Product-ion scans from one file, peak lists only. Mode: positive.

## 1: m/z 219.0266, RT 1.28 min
strong (>30%): 95.0862 67.1963

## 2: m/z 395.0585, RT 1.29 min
strong (>30%): 198.9959 112.0206

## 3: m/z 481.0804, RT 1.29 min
strong (>30%): 180.9747 240.9959
medium (5-30%): 156.9751 228.9962

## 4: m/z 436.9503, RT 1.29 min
strong (>30%): 218.9319
medium (5-30%): 177.7992

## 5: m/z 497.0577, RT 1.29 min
strong (>30%): 136.9308

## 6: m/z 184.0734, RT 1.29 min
strong (>30%): 60.0813 71.0734
medium (5-30%): 156.9743 120.0805

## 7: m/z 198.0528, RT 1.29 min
strong (>30%): 187.9278 136.0519

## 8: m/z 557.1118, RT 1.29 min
strong (>30%): 312.4029 109.8269 191.4758

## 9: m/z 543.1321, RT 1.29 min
strong (>30%): 300.1764 147.9698

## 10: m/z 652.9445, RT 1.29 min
strong (>30%): 213.1762

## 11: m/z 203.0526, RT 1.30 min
strong (>30%): 203.0526
medium (5-30%): 161.0293 114.0553 95.0863

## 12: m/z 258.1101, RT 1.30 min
strong (>30%): 86.0969
medium (5-30%): 71.0736
